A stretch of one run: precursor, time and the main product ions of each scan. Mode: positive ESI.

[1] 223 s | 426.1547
# ProductMz|Intensity
57.0348|641
59.0555|815
83.0809|774
86.0969|626
96.0754|1000
114.0604|895
119.0797|820
123.0368|606
127.1079|785
189.0548|695
227.0247|688
267.1312|626
309.2225|799
323.8701|637
337.3121|643
367.2033|752
383.2703|773
385.6882|789

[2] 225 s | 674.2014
# ProductMz|Intensity
101.0542|271
133.0841|252
135.0801|185
162.0703|342
184.0736|364
207.0996|186
235.1108|191
247.1410|211
252.1200|174
262.2161|176
335.0449|232
437.1903|1000
438.1787|182
461.1207|173
516.3444|210
541.3513|200
580.7717|179
613.4460|166

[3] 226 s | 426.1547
# ProductMz|Intensity
99.0452|632
101.0535|467
119.0847|1000
149.0971|493
149.1264|441
151.0497|788
156.0181|482
158.0443|802
163.0761|513
198.0384|406
198.0817|424
301.2048|497
311.1623|766
311.3008|400
341.8252|467
367.2614|383
377.1883|430
411.3196|521

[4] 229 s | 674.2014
# ProductMz|Intensity
89.0577|142
119.0858|164
124.1199|117
141.0519|111
168.1116|209
184.0723|256
260.1627|182
293.2066|127
298.3051|114
360.7239|114
369.1596|145
437.1896|1000
438.1915|160
547.3344|181
563.0091|125
612.6400|128
625.1577|186
652.8149|114

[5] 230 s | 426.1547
# ProductMz|Intensity
86.0916|347
107.0971|410
109.0989|523
119.0833|1000
129.0635|443
135.0765|485
158.0465|355
159.0145|495
159.1137|410
173.9082|438
187.0675|808
216.0479|418
294.1467|456
325.8593|394
375.1563|628
391.0686|390
391.2454|460
395.2417|397

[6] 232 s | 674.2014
# ProductMz|Intensity
87.0443|179
133.0854|345
146.0921|257
184.0715|382
217.1916|154
247.0203|135
312.1174|184
437.1883|1000
438.1948|174
452.5424|134
460.2896|174
497.3972|332
547.3344|202
552.4411|156
563.0835|144
573.7849|202
647.2740|144
659.2197|158

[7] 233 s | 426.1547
# ProductMz|Intensity
81.0694|744
104.1083|1000
121.1042|810
133.0967|724
145.0654|688
155.9841|487
163.0051|612
177.1576|516
187.1091|545
199.0905|572
245.0772|455
245.1540|686
283.0830|606
311.1585|695
322.3094|716
325.0403|468
367.0320|480
383.2596|532

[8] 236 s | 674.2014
# ProductMz|Intensity
89.0679|238
139.0782|221
155.1122|232
184.0719|497
189.1522|312
235.1659|225
261.1697|306
291.1145|259
428.2016|230
437.1935|1000
459.2595|251
462.2680|218
481.3373|214
546.0609|217
547.2956|224
654.2877|220
657.4412|324
659.4648|267

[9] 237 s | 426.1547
# ProductMz|Intensity
59.0597|567
83.0790|642
86.0602|968
97.1021|1000
103.0627|725
107.0864|562
123.0768|594
151.1463|534
179.1782|494
214.9076|473
242.9301|868
299.7961|502
307.1955|690
307.2533|509
317.0538|515
366.7904|657
369.1624|487
370.8049|485

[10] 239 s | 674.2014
# ProductMz|Intensity
89.0613|269
97.1019|229
117.0862|404
133.0842|405
145.0439|452
184.0769|475
222.1394|232
257.2358|425
261.1935|311
285.8500|370
304.1365|245
385.2196|360
437.1960|1000
458.1469|222
506.9652|342
598.6845|459
617.3705|292
657.4304|465

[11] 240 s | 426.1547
# ProductMz|Intensity
57.0698|616
62.0658|524
94.0439|507
109.1002|834
184.0755|485
189.1397|486
195.0974|792
202.1079|893
209.0681|774
228.1564|549
271.1047|605
307.1893|573
311.1752|1000
326.8304|507
328.8829|487
330.9517|504
348.8407|615
410.3009|523

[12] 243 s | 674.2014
# ProductMz|Intensity
59.0469|1000
86.0937|446
87.0451|538
133.0865|405
135.0825|712
184.0726|716
201.1710|598
259.1523|698
300.8899|585
329.1172|389
437.2078|525
439.1728|436
497.0482|607
514.0513|598
549.6702|635
581.7963|544
586.7449|479
633.4074|372

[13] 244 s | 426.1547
# ProductMz|Intensity
60.0808|684
99.0363|479
107.0841|1000
132.0943|509
156.0740|486
163.0094|914
188.9082|806
214.9150|557
240.1058|491
253.0814|576
279.1598|506
311.2813|540
327.1584|958
346.1003|559
351.1612|620
355.1173|629
355.1551|490
367.2044|589

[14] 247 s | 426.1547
# ProductMz|Intensity
75.0801|769
97.0212|684
123.0407|917
145.0857|733
149.1036|709
166.0563|849
181.0743|673
183.9331|987
205.9476|903
220.8741|886
264.0732|653
311.1638|758
328.8427|686
335.1570|712
357.8706|1000
370.1203|703
382.8589|670
411.3597|867

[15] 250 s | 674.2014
# ProductMz|Intensity
59.0502|1000
80.0519|572
104.1097|351
109.0956|403
117.0902|777
133.0887|776
140.0449|363
175.1286|798
184.0753|418
193.0340|392
225.0730|553
226.9093|460
229.1220|417
360.1396|353
385.7290|724
437.1918|602
459.2789|589
581.2623|424

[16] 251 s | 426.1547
# ProductMz|Intensity
57.0680|865
85.0658|583
106.0426|551
124.0671|672
127.0729|612
147.1104|712
162.0152|562
185.1057|748
188.0722|1000
204.1272|612
208.9091|599
258.9279|558
261.8335|593
368.1092|693
383.2657|622
386.1538|580
393.2413|634
409.9930|675

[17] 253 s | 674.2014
# ProductMz|Intensity
80.0490|659
87.0488|392
115.0775|281
117.0873|555
133.9694|365
184.0789|1000
233.1746|344
262.1400|386
408.3061|325
429.3578|296
437.1850|894
437.2422|415
501.3254|414
547.5532|304
556.9288|394
557.3670|310
578.6543|327
583.8558|301

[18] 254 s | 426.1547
# ProductMz|Intensity
67.0578|491
69.0309|438
85.0660|441
127.0719|504
133.0840|814
136.0312|517
137.0976|622
142.0569|443
156.1349|427
161.0273|717
205.0836|423
250.9736|498
297.1002|604
312.8675|517
345.2982|1000
349.8566|479
377.1848|479
393.2551|415

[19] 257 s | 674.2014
# ProductMz|Intensity
59.0469|429
59.0601|375
71.0875|452
86.0929|343
109.0998|257
110.0990|312
117.0890|1000
117.1243|260
133.0839|380
175.1334|345
179.1058|291
184.0697|418
233.1761|670
263.1199|275
373.1991|258
437.1960|600
449.7678|259
657.4636|306

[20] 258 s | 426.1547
# ProductMz|Intensity
57.0720|585
69.0717|776
71.0485|569
95.0862|558
115.0793|705
119.0225|650
123.0742|603
163.0193|556
184.0677|629
197.0732|1000
283.0528|545
294.0335|637
322.3080|628
327.9685|719
383.2766|876
388.7759|534
392.3199|769
394.0797|573

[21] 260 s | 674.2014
# ProductMz|Intensity
59.0518|865
95.0786|1000
117.0915|971
163.0410|432
175.1347|323
176.1392|351
184.0734|941
244.1530|359
261.2248|312
335.2647|467
350.2533|508
365.1979|324
563.1855|421
581.3217|382
583.3525|319
586.1639|451
607.1422|333
658.4842|366

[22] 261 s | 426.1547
# ProductMz|Intensity
59.0607|1000
62.0554|432
90.0918|444
95.0525|394
95.0846|809
120.0861|568
137.0567|453
137.0880|510
177.1188|679
257.0698|507
277.8937|416
297.8222|394
308.0747|573
310.0832|624
311.1735|547
312.2056|514
385.1904|399
393.2896|455

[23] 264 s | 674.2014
# ProductMz|Intensity
59.0494|1000
71.0901|181
86.1020|266
117.0889|459
132.9783|184
133.0812|234
175.1310|689
184.0721|762
233.1842|267
242.1210|220
243.1525|194
344.1199|187
347.2105|248
381.0920|188
503.6631|189
533.1976|194
627.5897|251
649.3533|195

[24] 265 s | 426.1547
# ProductMz|Intensity
83.0863|503
85.0974|649
137.0909|438
147.1101|446
163.0182|1000
165.0492|531
170.9958|576
184.0777|425
187.1460|947
212.0413|460
270.1387|402
301.1731|405
329.1088|460
332.9309|514
337.1237|410
339.2162|447
353.2686|445
385.1823|410

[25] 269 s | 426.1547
# ProductMz|Intensity
71.0500|654
109.1024|769
113.9383|542
114.0857|833
123.1132|526
133.0889|771
147.0729|790
159.1158|619
161.0258|835
191.1704|575
199.0647|674
255.1071|638
259.1392|585
277.2139|544
309.2619|606
316.8749|1000
327.1456|664
383.2699|631

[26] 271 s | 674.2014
# ProductMz|Intensity
59.0471|376
101.0575|290
117.0898|729
153.1221|313
161.0936|332
167.1009|336
175.1344|865
184.0721|1000
288.0991|289
328.2144|280
367.3387|292
381.2820|279
451.2899|324
465.3274|353
496.6985|362
657.4768|502
659.0054|302
659.4433|326

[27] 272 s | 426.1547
# ProductMz|Intensity
109.0630|396
115.0845|666
139.0010|377
150.0925|608
153.0460|448
161.0285|387
163.0155|600
163.0754|780
185.1144|481
301.1389|1000
311.2905|459
312.1700|394
328.2194|490
335.0368|377
341.1164|410
348.3653|486
353.1367|393
393.3110|464

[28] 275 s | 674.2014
# ProductMz|Intensity
59.0485|383
89.0578|616
99.0431|375
117.0891|1000
133.0828|664
139.0398|530
175.1272|346
184.0696|304
233.1774|380
278.8789|432
286.1363|469
295.1882|359
311.1958|388
349.1902|318
401.1053|305
623.8542|377
659.4720|365
667.8387|342

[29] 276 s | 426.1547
# ProductMz|Intensity
59.0625|1000
89.0593|824
97.9791|478
109.0940|498
111.0789|871
121.0985|554
147.1148|701
155.1077|589
161.0338|569
177.1127|494
179.0986|694
255.0573|621
259.2291|533
291.1829|509
319.1925|569
329.8547|556
336.8838|600
345.2464|536

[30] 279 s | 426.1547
# ProductMz|Intensity
89.0574|658
97.1010|603
111.0817|574
121.1000|595
152.0661|746
171.0089|912
193.1190|604
206.8901|658
251.1698|663
271.1248|621
289.0498|604
307.8588|826
325.2172|1000
339.2271|485
353.1895|787
366.1917|576
375.1650|599
383.2793|515

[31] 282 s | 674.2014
# ProductMz|Intensity
87.0425|535
111.0390|515
117.0867|1000
133.0836|990
135.0348|456
184.0661|369
223.1216|440
234.1941|293
291.1514|334
327.1978|581
349.0114|336
410.7546|355
483.2274|324
509.3868|377
550.3228|280
601.7595|514
629.6076|340
659.4673|554

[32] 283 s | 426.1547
# ProductMz|Intensity
60.0777|471
73.0523|583
81.0262|917
81.0685|746
97.0637|675
103.0893|1000
109.0989|524
129.0681|693
151.0016|716
161.0317|505
200.9249|508
207.1336|583
288.2727|885
289.1273|571
300.8892|506
310.9268|525
383.2543|494
387.1136|516

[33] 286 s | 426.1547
# ProductMz|Intensity
59.0592|896
89.0624|588
95.0870|713
107.0828|567
109.0978|673
118.1004|660
137.0586|844
139.1089|733
163.0743|576
193.1198|754
241.0743|559
285.0622|1000
285.2398|850
311.1672|930
340.2214|711
369.0094|554
387.1474|536
401.3683|590

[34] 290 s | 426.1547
# ProductMz|Intensity
59.0653|934
70.0757|718
86.0976|1000
95.0857|682
133.0798|665
155.0084|518
170.9897|713
267.1671|602
270.8775|519
279.8554|701
284.1805|567
290.0489|677
293.1725|595
327.1993|503
330.9239|537
373.2897|521
383.2686|621
411.2641|668

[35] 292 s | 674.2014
# ProductMz|Intensity
121.0983|805
123.9294|910
125.0915|546
149.1511|601
184.0765|1000
236.1852|704
269.2207|658
283.1548|820
300.1051|731
328.1936|679
387.2393|627
559.2778|697
572.0379|622
578.1558|839
579.1916|540
616.0769|686
621.0584|712
629.1696|609

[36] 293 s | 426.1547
# ProductMz|Intensity
58.0732|663
95.0843|990
123.1171|1000
145.0092|594
151.1427|913
161.0218|524
169.1023|459
179.1389|427
185.1233|653
309.2827|460
311.1648|525
313.1230|413
322.9627|527
324.3138|420
350.1508|647
351.1566|446
383.2573|552
411.9125|458

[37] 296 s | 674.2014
# ProductMz|Intensity
104.1041|500
165.1013|372
184.0669|1000
184.1021|320
201.1523|473
271.0996|384
281.1418|654
316.1698|338
343.1889|352
349.1727|397
435.1910|328
459.2251|486
518.2084|332
528.2655|320
581.1948|328
594.1581|342
630.4484|355
634.1351|424

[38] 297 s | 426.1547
# ProductMz|Intensity
81.0670|637
83.0491|856
95.0782|572
133.0573|569
135.0470|747
135.1149|567
163.0211|794
165.1575|633
167.0982|812
171.1383|1000
305.1098|880
328.8779|722
340.8635|607
340.9594|591
350.1219|703
367.1070|584
383.2408|812
392.3153|603

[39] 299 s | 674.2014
# ProductMz|Intensity
56.0472|367
59.0595|1000
71.0489|462
89.0554|342
117.0953|333
118.9742|676
137.0988|559
141.0840|361
175.1142|421
182.1864|363
220.0202|478
465.1830|750
471.2186|410
491.2657|422
602.8646|335
658.2762|332
659.4429|405
668.0049|384

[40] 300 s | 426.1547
# ProductMz|Intensity
59.0607|1000
85.1042|554
86.0930|545
123.1088|537
124.1187|921
133.0438|757
133.0921|945
141.0882|627
156.9776|600
194.0813|592
262.8648|557
271.0937|778
301.1308|647
309.2665|610
360.0689|604
371.9677|671
391.2517|524
409.3245|515

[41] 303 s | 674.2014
# ProductMz|Intensity
127.1470|338
133.0857|1000
140.0558|296
162.9454|313
165.0798|468
175.1287|332
177.1143|539
184.0745|945
195.1076|321
271.1036|370
287.2767|301
344.1888|411
437.1700|303
448.1985|301
506.3546|366
562.3466|287
575.2156|302
593.0409|341

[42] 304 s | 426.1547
# ProductMz|Intensity
78.9939|730
106.0668|493
125.0935|482
133.0853|468
155.1059|638
173.0819|612
184.0664|610
197.0784|521
219.8580|566
240.9982|1000
243.0094|650
261.8731|535
279.1434|721
296.1292|736
303.1655|903
305.1286|490
315.1675|894
391.3160|731

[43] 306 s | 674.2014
# ProductMz|Intensity
89.0665|347
104.1044|807
116.0762|379
133.0866|674
184.0746|1000
221.1649|418
229.1945|315
351.1767|566
458.0314|357
464.0056|322
514.1028|312
534.0292|303
538.6250|303
591.9775|447
604.1873|319
627.5818|294
659.4474|326
659.9203|327

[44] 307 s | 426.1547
# ProductMz|Intensity
85.0641|516
86.0926|437
101.0618|351
111.0781|515
147.1136|307
149.0619|356
161.0248|1000
193.1199|516
199.0935|402
227.0478|344
231.0759|323
287.1517|332
349.9929|351
359.1691|315
375.2590|307
385.1669|312
385.3207|507
398.2013|337

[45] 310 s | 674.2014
# ProductMz|Intensity
59.0460|1000
89.0599|689
104.1011|706
175.1260|688
180.0801|817
186.0782|659
263.1173|742
306.0516|795
349.3440|949
381.2110|769
434.1822|686
524.1639|705
539.2672|758
558.6517|745
609.2216|669
617.3654|791
620.7285|650
637.2831|821

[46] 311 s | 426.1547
# ProductMz|Intensity
69.0302|731
80.0489|471
85.0617|416
142.9840|555
163.1412|815
184.0697|1000
215.1956|475
231.0750|703
239.2276|468
301.1425|395
309.2904|531
345.2043|647
349.1539|762
377.1843|635
383.2844|517
391.3202|508
410.2561|500
410.3060|413

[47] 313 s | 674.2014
# ProductMz|Intensity
59.0534|439
104.1046|872
133.0815|988
175.1431|291
184.0680|1000
191.1012|367
234.1865|307
254.1500|685
301.1799|353
315.1850|440
361.2680|386
371.1882|318
394.9242|286
437.2074|567
477.3047|347
507.2693|308
550.3284|490
617.9372|319

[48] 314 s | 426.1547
# ProductMz|Intensity
59.0572|978
69.0408|506
83.0466|813
89.0553|570
91.0569|449
100.0358|513
111.1181|1000
161.0261|447
161.1223|600
172.8567|457
183.0302|532
245.8939|470
267.0843|614
273.9229|449
307.1572|597
331.1357|450
339.2517|781
383.2727|571

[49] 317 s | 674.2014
# ProductMz|Intensity
85.0980|396
86.0913|420
184.0720|1000
219.1149|429
239.1635|694
264.0751|472
315.1548|403
427.2314|421
433.1103|715
437.2106|386
487.2979|456
554.7396|409
600.0034|393
630.1848|517
631.1182|495
636.3655|348
638.2374|411
639.3558|459

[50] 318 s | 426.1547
# ProductMz|Intensity
57.0699|903
97.0265|606
111.0480|1000
133.0992|560
145.0086|523
189.0325|756
191.0185|672
219.0664|664
251.8363|603
261.0267|773
261.1807|522
309.2827|722
311.2924|601
325.1355|533
361.1626|553
370.7888|700
385.0670|636
409.2887|667

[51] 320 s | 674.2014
# ProductMz|Intensity
59.0498|1000
137.0951|428
141.1616|483
143.0304|399
155.0884|449
177.1081|435
184.0725|597
235.1263|521
263.0670|416
300.1566|415
383.3178|561
388.2290|415
437.1802|731
479.3086|416
496.1856|416
517.1752|410
614.8733|439
656.1633|585

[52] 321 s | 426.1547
# ProductMz|Intensity
59.0579|556
79.0491|767
81.0285|842
81.0665|600
106.0712|592
125.0886|853
133.0845|618
184.0688|936
212.8707|577
213.0329|839
299.9368|1000
301.1387|666
312.1602|752
335.1505|631
341.0857|554
347.1845|583
374.1558|635
374.2154|585

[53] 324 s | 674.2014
# ProductMz|Intensity
104.1068|819
162.0560|1000
177.1034|604
310.2017|659
335.1838|755
383.3217|528
414.2845|547
511.0269|691
517.1623|668
534.1310|605
569.3973|516
575.4911|571
585.0991|543
596.6093|676
613.8169|817
615.0844|576
637.2211|587
667.7059|516

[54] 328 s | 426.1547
# ProductMz|Intensity
55.0551|544
83.0091|460
85.0927|620
105.9493|486
125.0909|474
139.0682|529
141.0454|485
149.1378|792
161.0404|500
184.0784|1000
185.1138|798
226.0621|566
249.1608|457
256.9108|535
328.9045|523
361.8721|541
383.0556|507
385.2003|478

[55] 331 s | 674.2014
# ProductMz|Intensity
71.0462|300
104.1025|615
117.0951|334
123.0981|371
137.0156|369
155.0674|360
177.0607|364
182.1856|1000
184.0714|922
200.2301|323
246.1482|409
343.1936|318
355.0481|704
377.2495|342
408.1210|305
459.2832|303
553.1644|365
570.2325|359

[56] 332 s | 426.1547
# ProductMz|Intensity
89.0596|841
111.1156|773
149.1277|1000
163.0177|570
184.0681|899
185.1098|532
203.1665|593
208.9243|708
239.2409|937
255.0100|736
284.1543|580
301.1469|817
323.2917|545
348.1158|679
352.9838|686
355.2124|906
363.3102|629
366.1979|602

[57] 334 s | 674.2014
# ProductMz|Intensity
59.0448|1000
99.0424|704
106.0847|679
131.0658|496
184.0658|789
185.0788|428
221.1350|460
266.1888|451
281.1319|611
293.1805|529
405.3343|523
407.1853|463
562.4108|443
571.2551|507
578.2642|460
611.2277|435
633.2123|478
656.4691|451

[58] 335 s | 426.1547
# ProductMz|Intensity
59.0549|1000
98.9846|821
123.0424|708
124.9960|722
125.1315|884
126.0475|581
153.1610|530
191.1817|608
226.0654|655
262.9597|667
294.0805|830
324.1659|722
324.3282|519
324.9155|520
328.8315|684
335.1766|597
351.1682|531
383.2755|937

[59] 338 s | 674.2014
# ProductMz|Intensity
83.0503|351
95.0821|687
117.0886|673
143.0631|414
181.0869|411
184.0723|1000
239.1436|293
253.1287|671
273.1168|301
334.9230|344
403.6535|385
524.1519|277
554.9566|327
587.3347|542
599.2167|350
603.9932|367
625.8351|310
659.0886|376

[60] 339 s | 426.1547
# ProductMz|Intensity
59.0540|677
71.0850|883
80.9511|459
84.0760|830
89.0551|788
108.0523|839
135.9881|583
137.0937|612
184.0689|769
199.1329|535
281.2041|487
305.1191|514
311.1570|1000
332.2495|474
334.6626|496
349.1566|489
371.1609|448
386.1813|918

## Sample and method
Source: Homo sapiens
Acquired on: 6520 Quadrupole Time-of-Flight LC/MS
Study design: In vitro metabolism of curcumin by human liver microsomes, analysed by LC-MS to detect curcumin metabolites.
Preparation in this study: Curcumin incubated with human liver microsomes in vitro; analysed by LC-QTOF MS on an Agilent 6520.
Setting: in vitro incubation
Treatment: curcumin
Material: human liver microsomes
Dataset: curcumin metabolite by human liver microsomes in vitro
